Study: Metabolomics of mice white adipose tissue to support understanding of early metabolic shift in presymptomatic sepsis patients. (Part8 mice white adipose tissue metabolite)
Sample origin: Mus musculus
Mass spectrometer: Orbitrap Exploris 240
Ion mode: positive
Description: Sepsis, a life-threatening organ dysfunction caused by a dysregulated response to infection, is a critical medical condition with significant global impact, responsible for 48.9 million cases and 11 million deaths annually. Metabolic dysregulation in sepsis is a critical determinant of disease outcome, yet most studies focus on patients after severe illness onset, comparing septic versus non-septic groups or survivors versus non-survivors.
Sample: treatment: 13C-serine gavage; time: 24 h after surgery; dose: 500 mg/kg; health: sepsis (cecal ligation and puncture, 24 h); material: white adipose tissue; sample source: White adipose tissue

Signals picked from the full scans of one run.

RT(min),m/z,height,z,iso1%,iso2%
9.99,297.082,4.3e5,-,-,-
9.99,445.120,4.1e5,1,39,-
9.99,223.064,2.8e5,-,-,-
9.99,526.395,1.4e5,-,-,-
9.99,482.369,1.1e5,-,-,-
9.99,109.065,8.8e4,-,-,-
9.99,174.962,7.4e4,-,-,-
9.99,154.123,7.1e4,-,-,-
9.99,253.143,6.8e4,-,-,-
10.00,167.055,2.1e5,-,-,-
10.00,187.133,8.7e4,-,-,-
10.00,136.990,8.0e4,-,-,-
10.01,129.055,1.0e5,-,-,-
10.01,261.242,1.0e5,-,-,-
10.01,85.101,8.3e4,-,-,-
10.01,446.802,7.8e4,-,-,-
10.01,716.437,7.4e4,-,-,-
10.01,190.988,7.1e4,-,-,-
10.01,481.817,6.2e4,-,-,-
10.02,694.496,9.8e4,-,-,-
10.02,249.206,8.4e4,-,-,-
10.02,565.855,8.4e4,-,-,-
10.02,131.070,8.1e4,-,-,-
10.02,127.075,7.6e4,-,-,-
10.02,296.899,6.8e4,-,-,-
10.03,482.405,9.2e4,-,-,-
10.03,359.243,8.5e4,-,-,-
10.03,361.222,8.2e4,-,-,-
10.03,649.304,8.1e4,-,-,-
10.03,98.079,7.7e4,-,-,-
10.03,97.101,7.1e4,-,-,-
10.04,542.322,4.9e5,1,26,-
10.04,367.251,1.9e5,-,-,-
10.04,358.241,1.4e5,-,-,-
10.04,348.274,8.9e4,-,-,-
10.04,491.309,8.1e4,-,-,-
10.05,294.241,3.6e5,-,-,-
10.05,353.230,3.4e5,-,-,-
10.05,400.342,1.8e5,-,-,-
10.05,237.185,9.9e4,-,-,-
10.05,363.196,8.2e4,-,-,-
10.05,103.075,8.0e4,-,-,-
10.05,631.392,7.9e4,-,-,-
10.05,121.954,6.3e4,-,-,-
10.05,479.371,6.3e4,-,-,-
10.05,455.288,6.2e4,-,-,-
10.07,557.348,9.6e4,-,-,-
10.07,255.158,8.2e4,-,-,-
10.07,84.044,7.6e4,-,-,-
10.07,619.527,7.5e4,-,-,-
10.07,267.231,7.0e4,-,-,-
10.08,398.233,1.2e5,-,-,-
10.08,309.240,1.2e5,-,-,-
10.08,253.180,8.1e4,-,-,-
10.08,239.200,7.2e4,-,-,-
10.08,67.054,6.9e4,-,-,-
10.08,123.055,6.4e4,-,-,-
10.08,427.378,6.0e4,-,-,-
10.09,615.455,8.0e4,-,-,-
10.09,365.303,7.9e4,-,-,-
10.09,96.044,7.2e4,-,-,-
10.10,115.039,1.6e5,-,-,-
10.10,185.154,7.5e4,-,-,-
10.10,564.359,7.3e4,-,-,-
10.10,337.272,6.5e4,-,-,-
10.11,87.084,4.4e5,-,-,-
10.11,103.050,6.8e4,-,-,-
10.12,87.084,2.0e5,-,-,-
10.12,624.236,9.1e4,-,-,-
10.12,350.947,8.9e4,-,-,-
10.12,281.912,8.1e4,-,-,-
10.12,119.085,6.4e4,-,-,-
10.12,481.891,6.0e4,-,-,-
10.13,360.362,1.8e5,-,-,-
10.13,225.185,7.5e4,-,-,-
10.14,549.416,2.2e5,2,60,-
10.14,99.080,8.5e4,-,-,-
10.14,331.889,6.3e4,-,-,-
10.15,250.214,1.6e5,-,-,-
10.15,135.102,6.6e4,-,-,-
10.16,397.271,7.7e4,-,-,-
10.16,207.159,7.3e4,-,-,-
10.16,313.310,6.6e4,-,-,-
10.16,336.311,6.5e4,-,-,-
10.16,285.206,6.4e4,-,-,-
10.16,517.778,6.3e4,-,-,-
10.16,326.147,6.2e4,-,-,-
10.17,193.122,7.9e4,-,-,-
10.17,85.101,6.6e4,-,-,-
10.17,190.988,6.0e4,-,-,-
10.19,183.138,7.8e4,-,-,-
10.19,469.295,6.3e4,-,-,-
10.19,257.247,6.2e4,-,-,-
10.20,313.274,4.9e5,1,22,-
10.20,281.247,1.4e5,-,-,-
10.20,321.240,1.3e5,-,-,-
10.20,70.073,6.9e4,-,-,-
10.22,347.125,6.0e4,-,-,-
10.23,387.322,1.5e5,-,-,-
10.23,337.932,6.6e4,-,-,-
